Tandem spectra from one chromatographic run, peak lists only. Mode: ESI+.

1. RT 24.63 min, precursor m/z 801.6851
peak_mz | 183.9417 | 741.4560 | 765.7271 | 769.6656 | 782.7737 | 783.6452
RelativeIntensity | 100 | 4 | 2 | 3 | 8 | 35

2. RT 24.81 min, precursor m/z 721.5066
peak_mz | 580.2664 | 591.4101 | 593.4562 | 594.3694 | 595.3499 | 597.6782 | 629.6659 | 632.5315 | 633.3183 | 643.7715 | 647.5366 | 660.0797 | 661.5997 | 662.6823 | 663.5811 | 677.1015 | 685.8710 | 686.6956 | 689.6487 | 702.6523 | 703.5917 | 704.6329
RelativeIntensity | 6 | 7 | 7 | 16 | 7 | 5 | 6 | 6 | 9 | 9 | 15 | 5 | 39 | 7 | 13 | 5 | 5 | 10 | 9 | 37 | 100 | 18

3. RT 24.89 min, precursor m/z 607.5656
peak_mz | 137.0247 | 151.0928 | 165.1475 | 167.1775 | 179.1531 | 193.2093 | 249.1940 | 267.2023 | 285.2755 | 323.2789 | 325.3474 | 341.3329 | 495.3132 | 551.2708 | 589.5728 | 607.5610
RelativeIntensity | 6 | 5 | 3 | 1 | 3 | 2 | 13 | 49 | 2 | 2 | 2 | 1 | 2 | 12 | 2 | 100

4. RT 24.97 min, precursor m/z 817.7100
peak_mz | 183.9644 | 184.9492 | 186.0076 | 757.6541 | 771.7322 | 781.6814 | 798.8843 | 799.6868 | 800.6621
RelativeIntensity | 100 | 18 | 5 | 6 | 3 | 2 | 7 | 33 | 5

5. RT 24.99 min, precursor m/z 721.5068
peak_mz | 308.3336 | 311.1742 | 454.3464 | 580.4087 | 591.4583 | 594.4119 | 597.5668 | 632.8755 | 633.6757 | 646.7817 | 647.6435 | 660.6528 | 661.5571 | 663.2839 | 665.5152 | 676.8453 | 685.7714 | 686.8421 | 689.5452 | 702.7083 | 703.6493 | 704.6740
RelativeIntensity | 6 | 6 | 7 | 6 | 7 | 10 | 7 | 6 | 8 | 5 | 8 | 7 | 36 | 12 | 5 | 5 | 10 | 7 | 12 | 54 | 100 | 18

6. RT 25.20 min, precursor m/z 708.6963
peak_mz | 311.1228 | 341.0696 | 409.3359 | 411.1804 | 575.3611 | 576.4377 | 581.3434 | 582.1919 | 621.2629 | 631.6480 | 632.5588 | 648.5119 | 649.4511 | 650.4488 | 662.6494 | 663.4151 | 664.4520 | 672.2974 | 673.4634 | 676.5362 | 690.3940 | 691.4617
RelativeIntensity | 7 | 8 | 9 | 13 | 7 | 6 | 8 | 7 | 6 | 13 | 50 | 20 | 10 | 69 | 8 | 15 | 7 | 9 | 37 | 18 | 100 | 96

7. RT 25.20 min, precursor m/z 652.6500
peak_mz | 95.0856 | 133.0860 | 266.2840 | 268.3004 | 280.3004 | 282.3168 | 284.2955 | 297.2804 | 298.3107 | 302.3049 | 309.2802 | 311.2943 | 316.3223 | 354.3737 | 368.3892 | 616.6387 | 634.6497
RelativeIntensity | 3 | 2 | 6 | 6 | 8 | 3 | 13 | 7 | 20 | 4 | 8 | 7 | 3 | 10 | 6 | 6 | 100

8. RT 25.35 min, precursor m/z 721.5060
peak_mz | 184.0442 | 397.2183 | 459.4055 | 531.4241 | 594.3724 | 595.3300 | 597.4266 | 633.4520 | 647.5711 | 659.6087 | 660.6081 | 661.5612 | 662.7917 | 663.4897 | 665.4652 | 685.6805 | 686.5460 | 687.4709 | 689.3372 | 702.6462 | 703.6624 | 704.6287
RelativeIntensity | 7 | 27 | 7 | 8 | 7 | 7 | 18 | 14 | 17 | 7 | 13 | 33 | 13 | 16 | 7 | 14 | 9 | 13 | 10 | 59 | 100 | 40

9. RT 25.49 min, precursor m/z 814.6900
peak_mz | 95.0853 | 109.1012 | 124.9998 | 184.0735 | 185.0778 | 517.4254 | 519.4410 | 597.4866 | 796.5714 | 797.5816
RelativeIntensity | 3 | 2 | 3 | 100 | 3 | 8 | 8 | 4 | 4 | 2

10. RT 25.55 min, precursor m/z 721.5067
peak_mz | 184.0632 | 239.1620 | 397.2901 | 519.3373 | 573.6381 | 575.1632 | 591.1685 | 594.6127 | 595.4267 | 597.5374 | 633.4713 | 647.4402 | 660.9415 | 661.6357 | 663.4731 | 684.7775 | 685.6702 | 686.8055 | 689.6777 | 702.8411 | 703.6774 | 704.6346
RelativeIntensity | 7 | 6 | 14 | 7 | 10 | 9 | 15 | 11 | 18 | 10 | 18 | 12 | 16 | 27 | 18 | 7 | 12 | 13 | 14 | 42 | 100 | 24

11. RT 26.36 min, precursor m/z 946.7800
peak_mz | 287.1689 | 337.2065 | 338.1902 | 339.1938 | 598.4351 | 599.4700 | 600.4518 | 601.4581 | 622.4445 | 623.4670 | 624.4467 | 625.4464 | 626.4508 | 627.4781 | 647.4285 | 648.4384 | 649.4532 | 910.6922 | 911.6467 | 927.9420 | 928.7120 | 929.6628
RelativeIntensity | 4 | 15 | 10 | 7 | 8 | 24 | 44 | 27 | 5 | 38 | 100 | 77 | 21 | 15 | 8 | 16 | 14 | 4 | 9 | 6 | 37 | 91

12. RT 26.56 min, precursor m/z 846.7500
peak_mz | 545.3752 | 546.4128 | 547.4265 | 548.4131 | 549.3967 | 550.4169 | 551.4160 | 573.4346 | 574.4211 | 575.4101 | 599.4117 | 600.4754 | 601.4453 | 602.4614 | 603.4503 | 811.6356 | 828.7974 | 829.6393
RelativeIntensity | 3 | 6 | 18 | 36 | 35 | 4 | 5 | 7 | 17 | 20 | 6 | 21 | 25 | 3 | 4 | 10 | 12 | 100

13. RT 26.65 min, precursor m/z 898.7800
peak_mz | 597.4702 | 598.5076 | 599.5261 | 600.5092 | 601.4901 | 602.4908 | 603.4978 | 863.7046 | 880.1492 | 880.7787 | 881.6955
RelativeIntensity | 2 | 7 | 18 | 38 | 32 | 6 | 5 | 5 | 3 | 30 | 100

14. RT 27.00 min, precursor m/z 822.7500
peak_mz | 521.4363 | 522.4570 | 523.4436 | 524.4395 | 525.4406 | 547.4449 | 548.4616 | 549.4605 | 550.4665 | 551.4545 | 575.4948 | 576.4764 | 577.4678 | 578.4794 | 579.5724 | 603.5683 | 604.5303 | 605.5076 | 787.6333 | 804.8222 | 805.6588
RelativeIntensity | 22 | 66 | 82 | 55 | 54 | 22 | 74 | 100 | 60 | 62 | 12 | 50 | 70 | 11 | 17 | 2 | 8 | 13 | 5 | 4 | 38

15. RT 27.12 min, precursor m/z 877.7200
peak_mz | 575.4218 | 576.4281 | 577.4519 | 578.4354 | 579.4489 | 595.4108 | 597.4075 | 598.4190 | 599.4087 | 601.4355 | 602.4630 | 603.4675 | 621.3955 | 622.4373 | 623.4149 | 859.6868 | 860.6585
RelativeIntensity | 12 | 2 | 4 | 4 | 3 | 14 | 100 | 5 | 12 | 3 | 3 | 3 | 70 | 4 | 14 | 10 | 7

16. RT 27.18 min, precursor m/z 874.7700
peak_mz | 573.4421 | 574.4860 | 575.4971 | 576.5103 | 577.4993 | 578.5160 | 579.4838 | 599.4890 | 600.4867 | 601.4865 | 602.5071 | 603.4922 | 839.7138 | 856.9122 | 857.7150
RelativeIntensity | 4 | 10 | 19 | 30 | 33 | 11 | 9 | 8 | 27 | 31 | 5 | 6 | 9 | 15 | 100

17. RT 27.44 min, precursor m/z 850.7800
peak_mz | 549.4412 | 550.4678 | 551.4521 | 552.4606 | 553.4296 | 575.4862 | 576.4669 | 577.4700 | 578.4695 | 579.4555 | 603.4772 | 604.5109 | 605.5674 | 833.0875 | 833.7065
RelativeIntensity | 31 | 100 | 95 | 6 | 5 | 19 | 66 | 86 | 45 | 48 | 4 | 15 | 19 | 6 | 26

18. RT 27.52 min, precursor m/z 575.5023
peak_mz | 121.0340 | 123.0533 | 135.0185 | 137.1213 | 149.0607 | 161.0724 | 163.0959 | 175.1205 | 177.1036 | 237.2154 | 239.2109 | 245.2198 | 247.2690 | 263.2111 | 265.2503 | 311.3102 | 313.2856 | 319.2893 | 339.3016 | 501.4424 | 519.4460 | 575.4959
RelativeIntensity | 9 | 11 | 17 | 9 | 17 | 12 | 18 | 12 | 9 | 27 | 33 | 30 | 9 | 70 | 30 | 10 | 45 | 100 | 18 | 29 | 9 | 73

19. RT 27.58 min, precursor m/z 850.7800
peak_mz | 549.4387 | 550.4380 | 551.4382 | 552.4156 | 553.4050 | 575.3948 | 576.4373 | 577.4199 | 578.4193 | 579.4152 | 604.4465 | 605.4254 | 815.6014 | 833.5953
RelativeIntensity | 12 | 31 | 54 | 55 | 53 | 19 | 84 | 100 | 19 | 22 | 5 | 8 | 3 | 17

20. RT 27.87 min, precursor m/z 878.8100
peak_mz | 577.9838 | 578.6750 | 579.3716 | 580.3812 | 603.8638 | 604.6835 | 605.4948 | 606.4277 | 860.7567 | 861.7468
RelativeIntensity | 100 | 95 | 61 | 5 | 43 | 89 | 30 | 4 | 15 | 12

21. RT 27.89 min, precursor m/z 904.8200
peak_mz | 602.5206 | 603.5229 | 604.5048 | 605.4359 | 606.3866 | 886.6426 | 887.6616
RelativeIntensity | 2 | 35 | 100 | 78 | 2 | 6 | 21

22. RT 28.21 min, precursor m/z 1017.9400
peak_mz | 243.1266 | 287.2451 | 369.2769 | 493.4716 | 565.4213 | 647.5113 | 649.5225 | 729.5907 | 737.6362
RelativeIntensity | 2 | 2 | 100 | 8 | 7 | 24 | 50 | 3 | 3

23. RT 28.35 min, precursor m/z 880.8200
peak_mz | 552.4950 | 553.4725 | 577.5316 | 578.5568 | 579.5246 | 580.5092 | 581.4814 | 605.5466 | 606.5351 | 607.4879 | 862.8074 | 863.7228
RelativeIntensity | 3 | 3 | 27 | 88 | 100 | 78 | 71 | 23 | 81 | 89 | 2 | 16

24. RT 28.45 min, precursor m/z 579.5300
peak_mz | 122.9855 | 134.9993 | 137.0751 | 151.0404 | 165.0730 | 221.2674 | 239.0919 | 240.1351 | 247.1738 | 248.1460 | 249.2031 | 265.1609 | 266.1675 | 267.1547 | 297.1358 | 313.2045 | 314.2959 | 321.2269 | 322.1818 | 504.4043 | 560.5009 | 561.4141
RelativeIntensity | 20 | 8 | 20 | 15 | 11 | 11 | 100 | 17 | 8 | 11 | 13 | 34 | 40 | 66 | 6 | 6 | 9 | 6 | 10 | 8 | 6 | 8

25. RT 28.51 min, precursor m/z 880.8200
peak_mz | 551.4413 | 577.4777 | 578.4812 | 579.4643 | 580.4760 | 581.4583 | 605.5034 | 606.5198 | 607.4727 | 863.5573
RelativeIntensity | 5 | 23 | 76 | 100 | 75 | 73 | 17 | 68 | 88 | 14

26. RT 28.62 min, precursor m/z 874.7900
peak_mz | 575.4986 | 577.4618 | 601.4968 | 603.5002 | 839.6907 | 857.0662 | 857.7460
RelativeIntensity | 90 | 77 | 100 | 13 | 7 | 7 | 48

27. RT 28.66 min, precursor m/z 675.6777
peak_mz | 152.0951 | 305.2514 | 306.2583 | 307.2575 | 369.3526 | 370.4077 | 543.5773 | 545.3829 | 587.6682 | 589.5251 | 601.3210 | 615.5212 | 619.1090 | 620.2244 | 629.6579 | 633.5281 | 639.5779 | 641.5135 | 643.4351 | 657.5591 | 658.6390 | 675.6819
RelativeIntensity | 5 | 61 | 100 | 35 | 65 | 7 | 5 | 6 | 7 | 5 | 4 | 9 | 11 | 4 | 6 | 4 | 7 | 6 | 12 | 84 | 18 | 77

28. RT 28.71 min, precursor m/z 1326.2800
peak_mz | 611.7836 | 726.7113 | 953.7751 | 996.2145 | 1042.9918 | 1053.9935 | 1167.1317 | 1194.0889 | 1230.7014 | 1238.2963 | 1247.6451 | 1252.1403 | 1266.3861 | 1267.7632 | 1278.4994 | 1290.5110 | 1291.2410 | 1293.6132 | 1297.1094 | 1307.0922 | 1308.2423 | 1309.2069
RelativeIntensity | 16 | 11 | 12 | 12 | 14 | 11 | 19 | 18 | 12 | 12 | 16 | 18 | 27 | 19 | 11 | 18 | 18 | 35 | 14 | 30 | 100 | 45

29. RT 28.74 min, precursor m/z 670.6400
peak_mz | 235.9049 | 283.3325 | 303.1495 | 369.3452 | 370.2992 | 371.4278 | 513.2314 | 524.0914 | 551.3372 | 567.5607 | 572.4680 | 594.4844 | 610.3212 | 611.7546 | 612.8118 | 634.6111 | 635.3252 | 636.3983 | 638.4424 | 652.4283 | 653.4979 | 654.5817
RelativeIntensity | 12 | 22 | 60 | 57 | 100 | 88 | 12 | 21 | 15 | 11 | 11 | 12 | 15 | 13 | 17 | 12 | 25 | 41 | 33 | 84 | 87 | 14

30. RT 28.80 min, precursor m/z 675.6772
peak_mz | 265.3081 | 295.1755 | 305.2402 | 306.2370 | 307.2396 | 325.2721 | 349.3061 | 369.3934 | 411.3256 | 439.3420 | 487.3378 | 587.4224 | 601.2684 | 615.0576 | 615.8080 | 617.4590 | 619.2452 | 629.6212 | 639.3980 | 643.6348 | 657.5950 | 658.5718
RelativeIntensity | 3 | 4 | 65 | 100 | 32 | 3 | 3 | 9 | 4 | 3 | 3 | 6 | 3 | 3 | 7 | 4 | 7 | 4 | 6 | 7 | 59 | 11

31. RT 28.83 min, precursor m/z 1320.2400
peak_mz | 515.4863 | 798.9154 | 1188.1307 | 1213.2223 | 1223.2054 | 1231.2942 | 1241.0603 | 1246.0420 | 1247.3522 | 1258.1527 | 1260.1836 | 1262.0736 | 1267.6234 | 1274.1132 | 1275.3359 | 1284.1389 | 1288.5199 | 1295.6838 | 1301.2070 | 1302.3751 | 1303.4198 | 1310.8558
RelativeIntensity | 8 | 10 | 11 | 7 | 9 | 11 | 15 | 24 | 9 | 31 | 32 | 17 | 18 | 19 | 10 | 28 | 7 | 7 | 23 | 100 | 18 | 10

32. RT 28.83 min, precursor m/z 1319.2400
peak_mz | 393.1751 | 1087.9106 | 1189.2064 | 1216.2812 | 1219.2365 | 1224.0157 | 1227.6046 | 1231.0861 | 1241.5334 | 1244.1217 | 1257.3407 | 1259.2406 | 1261.6143 | 1263.2095 | 1264.8713 | 1272.3597 | 1278.4011 | 1283.1525 | 1287.1115 | 1300.3474 | 1301.1322 | 1302.0770
RelativeIntensity | 6 | 8 | 12 | 8 | 17 | 6 | 7 | 29 | 13 | 7 | 15 | 23 | 8 | 8 | 7 | 14 | 11 | 25 | 32 | 45 | 100 | 19

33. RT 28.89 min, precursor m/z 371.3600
peak_mz | 135.0009 | 136.0030 | 146.9765 | 147.9763 | 160.9096 | 162.0347 | 163.1129 | 190.0770 | 204.0981 | 205.1326 | 216.0680 | 230.1292 | 234.1417 | 244.1283 | 245.1263 | 258.1423 | 259.1322 | 260.2004 | 261.2054 | 274.1573 | 288.1682 | 289.1857
RelativeIntensity | 43 | 40 | 52 | 43 | 69 | 62 | 46 | 47 | 48 | 44 | 55 | 44 | 61 | 100 | 64 | 80 | 82 | 66 | 42 | 68 | 79 | 53

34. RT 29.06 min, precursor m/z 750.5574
peak_mz | 98.0617 | 117.1032 | 125.9139 | 138.0163 | 195.1039 | 320.8586 | 325.9218 | 329.7464 | 336.9900 | 423.9504 | 439.2005 | 489.6910 | 495.2644 | 531.1099 | 532.5594 | 551.3291 | 607.3923 | 663.4517 | 750.5466
RelativeIntensity | 5 | 4 | 5 | 5 | 5 | 5 | 5 | 5 | 4 | 5 | 5 | 5 | 62 | 4 | 4 | 100 | 77 | 18 | 15

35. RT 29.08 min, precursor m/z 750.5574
peak_mz | 607.4299 | 620.2678 | 662.6198 | 663.4239 | 690.5627 | 692.4880 | 714.7675 | 715.7154 | 718.3914 | 731.8558 | 732.6974 | 733.6229 | 741.6220
RelativeIntensity | 12 | 2 | 7 | 100 | 3 | 4 | 3 | 2 | 4 | 11 | 16 | 7 | 4

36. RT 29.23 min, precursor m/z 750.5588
peak_mz | 113.0603 | 154.0267 | 161.9874 | 181.0833 | 218.9091 | 281.2380 | 336.7215 | 410.3257 | 488.6776 | 495.2659 | 524.2062 | 532.1335 | 551.3297 | 603.0626 | 607.3907 | 645.0138 | 663.4567 | 688.8535
RelativeIntensity | 5 | 4 | 4 | 5 | 4 | 5 | 7 | 5 | 4 | 64 | 4 | 5 | 100 | 5 | 53 | 4 | 12 | 5

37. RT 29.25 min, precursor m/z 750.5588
peak_mz | 607.3625 | 663.3431 | 664.1323 | 676.4529 | 690.4855 | 692.5812 | 706.2462 | 716.5880 | 731.6634 | 732.5237 | 733.5545
RelativeIntensity | 11 | 100 | 3 | 2 | 5 | 6 | 2 | 2 | 4 | 16 | 5

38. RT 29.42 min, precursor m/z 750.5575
peak_mz | 607.3169 | 663.3870 | 665.2884 | 690.5977 | 692.5446 | 714.6832 | 715.6353 | 716.4791 | 718.5205 | 731.6849 | 732.6191 | 733.7294 | 741.7935
RelativeIntensity | 18 | 100 | 3 | 4 | 6 | 3 | 3 | 3 | 2 | 4 | 18 | 6 | 2

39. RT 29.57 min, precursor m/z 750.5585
peak_mz | 607.3200 | 629.6817 | 663.3182 | 690.5056 | 692.4095 | 718.2421 | 731.7249 | 732.5477 | 733.5933
RelativeIntensity | 14 | 2 | 100 | 3 | 5 | 4 | 7 | 15 | 5

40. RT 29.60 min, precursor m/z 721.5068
peak_mz | 197.0585 | 311.1092 | 407.1468 | 431.3206 | 531.3759 | 559.5012 | 561.3099 | 573.3229 | 575.3230 | 591.2817 | 633.4358 | 643.4886 | 646.9791 | 660.5578 | 661.4246 | 663.4788 | 671.5145 | 689.4160 | 702.7415 | 703.6028 | 704.6163 | 712.5134
RelativeIntensity | 13 | 15 | 14 | 13 | 14 | 16 | 12 | 15 | 12 | 38 | 29 | 17 | 19 | 17 | 49 | 40 | 13 | 14 | 80 | 100 | 35 | 16

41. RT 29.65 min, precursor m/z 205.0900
peak_mz | 99.0292 | 104.1335 | 109.0624 | 113.8521 | 117.0473 | 121.1200 | 135.0531 | 147.1083 | 148.9544 | 159.1187 | 159.8919 | 161.1836 | 163.1622 | 163.9473 | 177.0454 | 187.0665 | 188.0544
RelativeIntensity | 4 | 8 | 6 | 3 | 5 | 10 | 4 | 3 | 100 | 11 | 3 | 9 | 27 | 21 | 30 | 39 | 7

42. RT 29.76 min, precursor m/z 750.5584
peak_mz | 101.0667 | 102.1277 | 144.0203 | 146.1061 | 197.0790 | 239.0944 | 368.2059 | 417.7808 | 419.1003 | 427.3599 | 493.4622 | 495.2659 | 551.3290 | 573.8445 | 588.2641 | 607.3901 | 612.0729 | 663.4579 | 674.1429 | 727.4156 | 728.9459
RelativeIntensity | 5 | 6 | 5 | 5 | 6 | 5 | 6 | 5 | 6 | 6 | 6 | 67 | 100 | 6 | 6 | 61 | 6 | 14 | 5 | 5 | 6

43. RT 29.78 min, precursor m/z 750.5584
peak_mz | 607.4722 | 662.4682 | 663.4203 | 665.4348 | 673.6401 | 687.5496 | 690.6013 | 691.6122 | 692.4756 | 718.4982 | 731.8356 | 732.6311 | 733.5701
RelativeIntensity | 15 | 4 | 100 | 3 | 2 | 4 | 5 | 2 | 5 | 5 | 8 | 13 | 4

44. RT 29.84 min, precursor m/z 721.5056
peak_mz | 91.9763 | 95.0844 | 97.0642 | 123.0421 | 123.1170 | 137.0565 | 172.9409 | 181.0834 | 195.0978 | 197.0783 | 211.0929 | 239.1245 | 253.1404 | 255.1214 | 269.1343 | 283.1132 | 295.1518 | 327.1784 | 329.1572 | 603.3665 | 617.0712 | 617.3698
RelativeIntensity | 28 | 29 | 28 | 100 | 29 | 44 | 26 | 72 | 51 | 94 | 39 | 27 | 34 | 91 | 40 | 30 | 32 | 39 | 35 | 26 | 30 | 27

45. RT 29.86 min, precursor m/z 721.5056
peak_mz | 255.1219 | 351.2998 | 384.7009 | 401.1726 | 507.5128 | 531.4241 | 573.5474 | 591.4095 | 607.2983 | 633.4669 | 634.7372 | 647.3899 | 656.6493 | 659.5994 | 661.4274 | 663.4620 | 675.5029 | 685.4746 | 689.5296 | 702.8021 | 703.6290 | 704.6066
RelativeIntensity | 12 | 10 | 10 | 11 | 10 | 12 | 9 | 23 | 9 | 25 | 9 | 24 | 9 | 11 | 51 | 34 | 21 | 12 | 24 | 49 | 100 | 19

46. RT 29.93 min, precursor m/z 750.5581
peak_mz | 121.1022 | 151.0572 | 200.0863 | 289.8467 | 329.3936 | 350.6573 | 465.9217 | 479.2406 | 495.2660 | 505.9730 | 551.3281 | 607.3923 | 657.9967 | 663.4575 | 700.5560
RelativeIntensity | 6 | 5 | 5 | 5 | 4 | 6 | 6 | 6 | 60 | 5 | 100 | 79 | 7 | 15 | 5

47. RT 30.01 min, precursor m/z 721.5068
peak_mz | 385.1389 | 459.2119 | 503.1063 | 515.2494 | 531.3100 | 590.5355 | 591.3494 | 631.4808 | 633.3069 | 658.7812 | 659.5789 | 660.6609 | 661.5261 | 662.5563 | 663.4677 | 675.5232 | 685.3210 | 687.3367 | 689.4368 | 702.5643 | 703.5749 | 704.5542
RelativeIntensity | 8 | 11 | 12 | 9 | 11 | 10 | 31 | 9 | 16 | 8 | 10 | 11 | 44 | 8 | 27 | 13 | 16 | 15 | 13 | 31 | 100 | 23

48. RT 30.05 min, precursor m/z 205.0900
peak_mz | 95.0513 | 104.0324 | 105.0790 | 108.9632 | 121.0386 | 123.0434 | 135.0832 | 145.1259 | 147.0071 | 148.9365 | 159.1212 | 163.0571 | 163.9777 | 167.0921 | 171.1910 | 172.9233 | 177.0650 | 186.0004 | 187.1204 | 188.1054
RelativeIntensity | 3 | 10 | 7 | 5 | 5 | 5 | 13 | 10 | 8 | 100 | 11 | 24 | 16 | 2 | 5 | 4 | 11 | 3 | 22 | 9

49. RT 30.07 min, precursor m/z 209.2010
peak_mz | 83.1130 | 99.0096 | 109.0441 | 110.1275 | 113.0023 | 121.1517 | 123.0219 | 135.0329 | 137.0509 | 139.0833 | 148.9757 | 151.0954 | 152.1427 | 153.0588 | 163.0164 | 166.1470 | 167.0207 | 177.1552 | 181.1413 | 182.1859 | 190.9832 | 192.0869
RelativeIntensity | 3 | 3 | 3 | 5 | 3 | 3 | 4 | 7 | 3 | 28 | 51 | 8 | 5 | 8 | 4 | 10 | 43 | 3 | 6 | 28 | 100 | 6

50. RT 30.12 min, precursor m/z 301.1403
peak_mz | 109.0565 | 123.0404 | 139.0919 | 159.0254 | 169.0689 | 171.0974 | 173.1117 | 197.0322 | 213.0918 | 223.1545 | 227.0884 | 236.1100 | 241.1808 | 242.1325 | 245.1797 | 255.2129 | 258.9939 | 269.1263 | 273.1035 | 282.3372 | 283.1270 | 284.1235
RelativeIntensity | 15 | 11 | 20 | 10 | 19 | 18 | 12 | 18 | 19 | 13 | 18 | 12 | 20 | 19 | 19 | 24 | 17 | 13 | 18 | 18 | 100 | 54

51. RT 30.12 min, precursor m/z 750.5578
peak_mz | 90.9414 | 123.0418 | 136.9118 | 223.8533 | 247.1261 | 267.7064 | 308.8335 | 455.7910 | 495.2641 | 522.7349 | 551.3278 | 596.3849 | 607.3901 | 663.4507 | 693.7609 | 737.8467 | 750.5528
RelativeIntensity | 6 | 9 | 5 | 5 | 6 | 5 | 5 | 6 | 58 | 5 | 100 | 5 | 63 | 17 | 7 | 5 | 20

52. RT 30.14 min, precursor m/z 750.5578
peak_mz | 390.2328 | 607.3899 | 661.8485 | 663.3312 | 665.3110 | 690.1279 | 691.0261 | 692.4511 | 714.4542 | 715.5151 | 718.3932 | 731.5657 | 732.4972 | 733.5632
RelativeIntensity | 2 | 11 | 3 | 100 | 3 | 3 | 5 | 7 | 4 | 2 | 3 | 4 | 18 | 7

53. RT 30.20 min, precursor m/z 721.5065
peak_mz | 397.3185 | 415.2337 | 531.4042 | 533.4084 | 559.2105 | 591.0979 | 633.5095 | 647.3897 | 659.5293 | 660.7082 | 661.5153 | 662.6245 | 663.5098 | 671.4114 | 677.5268 | 684.9052 | 687.2357 | 688.7370 | 689.5439 | 702.8456 | 703.7098 | 704.7135
RelativeIntensity | 13 | 15 | 18 | 19 | 12 | 23 | 18 | 20 | 15 | 15 | 45 | 14 | 26 | 15 | 14 | 13 | 15 | 14 | 22 | 52 | 100 | 37

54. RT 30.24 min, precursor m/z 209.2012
peak_mz | 69.0814 | 95.1182 | 100.0275 | 109.0712 | 111.1304 | 113.0442 | 121.0624 | 123.0765 | 124.0607 | 135.1677 | 138.9692 | 148.9399 | 151.1776 | 153.1658 | 163.1169 | 165.0926 | 166.1071 | 166.9900 | 177.2113 | 182.1167 | 191.0757 | 192.1528
RelativeIntensity | 2 | 4 | 11 | 2 | 2 | 4 | 5 | 4 | 3 | 4 | 23 | 42 | 4 | 10 | 6 | 6 | 9 | 29 | 7 | 43 | 100 | 8

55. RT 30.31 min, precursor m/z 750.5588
peak_mz | 95.8707 | 95.8728 | 159.8460 | 177.2104 | 215.0839 | 225.0953 | 262.9291 | 283.8914 | 378.0247 | 438.7438 | 495.2662 | 520.6491 | 537.2300 | 551.3293 | 597.1558 | 607.3920 | 663.4488 | 727.6647 | 750.5505
RelativeIntensity | 4 | 4 | 5 | 5 | 5 | 4 | 5 | 5 | 6 | 6 | 54 | 6 | 5 | 100 | 6 | 72 | 12 | 5 | 15

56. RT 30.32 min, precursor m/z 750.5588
peak_mz | 380.2466 | 607.2911 | 663.4547 | 665.3366 | 674.5251 | 688.6622 | 689.7982 | 690.6512 | 692.5362 | 705.6216 | 714.5350 | 715.6278 | 716.4846 | 718.5405 | 731.6251 | 732.5959 | 733.6028
RelativeIntensity | 2 | 8 | 100 | 3 | 5 | 2 | 4 | 5 | 6 | 2 | 3 | 3 | 2 | 4 | 7 | 21 | 8

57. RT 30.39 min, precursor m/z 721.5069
peak_mz | 367.2172 | 487.2702 | 489.2944 | 505.3251 | 531.4335 | 591.4516 | 613.3052 | 619.2026 | 633.3375 | 645.4375 | 647.4846 | 660.7743 | 661.4672 | 662.6441 | 663.5399 | 671.6777 | 685.5040 | 687.6236 | 689.4371 | 702.5459 | 703.6138 | 704.5625
RelativeIntensity | 10 | 7 | 9 | 10 | 8 | 12 | 10 | 8 | 20 | 9 | 15 | 10 | 50 | 16 | 34 | 8 | 24 | 10 | 11 | 28 | 100 | 23

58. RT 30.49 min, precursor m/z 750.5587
peak_mz | 119.8764 | 123.0401 | 123.0818 | 132.1335 | 167.9735 | 181.0833 | 188.8566 | 190.1387 | 196.0428 | 240.7412 | 242.0887 | 441.9619 | 495.2659 | 496.9709 | 551.3287 | 607.3929 | 637.9683 | 663.4533 | 712.4500
RelativeIntensity | 6 | 6 | 6 | 5 | 6 | 7 | 5 | 5 | 5 | 5 | 5 | 5 | 56 | 7 | 100 | 74 | 5 | 21 | 6

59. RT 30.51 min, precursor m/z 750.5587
peak_mz | 607.3784 | 630.4232 | 663.3327 | 676.4528 | 690.5490 | 691.5588 | 692.4691 | 715.7802 | 716.5360 | 718.2380 | 731.7271 | 732.6371 | 733.5262
RelativeIntensity | 11 | 2 | 100 | 2 | 5 | 2 | 9 | 2 | 2 | 3 | 8 | 17 | 13

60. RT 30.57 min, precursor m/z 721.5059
peak_mz | 239.0263 | 307.0266 | 443.2360 | 457.1725 | 461.0954 | 515.3041 | 531.4032 | 533.3737 | 561.3454 | 591.3990 | 633.3187 | 647.3315 | 659.5370 | 661.4896 | 662.4559 | 663.4603 | 675.4550 | 685.5426 | 687.4496 | 702.7488 | 703.6395 | 704.7170
RelativeIntensity | 20 | 11 | 11 | 14 | 12 | 14 | 20 | 13 | 14 | 22 | 42 | 36 | 13 | 56 | 12 | 39 | 24 | 21 | 16 | 51 | 100 | 24

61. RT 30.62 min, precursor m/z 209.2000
peak_mz | 99.0808 | 109.0873 | 121.1447 | 138.1143 | 139.0620 | 145.1807 | 148.9685 | 150.1140 | 151.1179 | 152.1254 | 153.0927 | 163.0351 | 165.1460 | 166.1427 | 167.0130 | 168.0218 | 173.1119 | 177.1112 | 182.1380 | 189.1062 | 191.0326 | 192.0654
RelativeIntensity | 3 | 7 | 4 | 3 | 23 | 3 | 67 | 5 | 9 | 5 | 18 | 8 | 8 | 13 | 33 | 4 | 3 | 6 | 44 | 3 | 100 | 13

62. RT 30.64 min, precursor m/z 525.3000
peak_mz | 237.1060 | 278.9678 | 293.3414 | 351.0243 | 395.3052 | 405.3334 | 419.1688 | 437.1934 | 451.3528 | 465.2721 | 466.2987 | 467.3912 | 477.2960 | 479.4158 | 481.4750 | 489.4763 | 491.3747 | 493.1769 | 506.8010 | 508.3959 | 509.0125 | 516.1911
RelativeIntensity | 17 | 21 | 17 | 19 | 20 | 16 | 16 | 24 | 30 | 65 | 17 | 56 | 20 | 30 | 21 | 21 | 22 | 32 | 100 | 70 | 34 | 38

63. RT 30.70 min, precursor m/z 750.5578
peak_mz | 607.4032 | 620.4443 | 632.1569 | 662.4844 | 663.4570 | 665.4537 | 674.4911 | 675.7357 | 676.4608 | 685.9445 | 689.9355 | 690.6932 | 692.5132 | 704.5673 | 707.3602 | 716.0934 | 718.5435 | 732.4058 | 733.5565
RelativeIntensity | 8 | 3 | 3 | 7 | 100 | 2 | 3 | 2 | 2 | 2 | 3 | 4 | 6 | 3 | 2 | 4 | 3 | 23 | 6

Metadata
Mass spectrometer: LTQ Velos ETD
Run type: pooled QC
Method: LC-MS/MS lipidomics, positive mode
Title: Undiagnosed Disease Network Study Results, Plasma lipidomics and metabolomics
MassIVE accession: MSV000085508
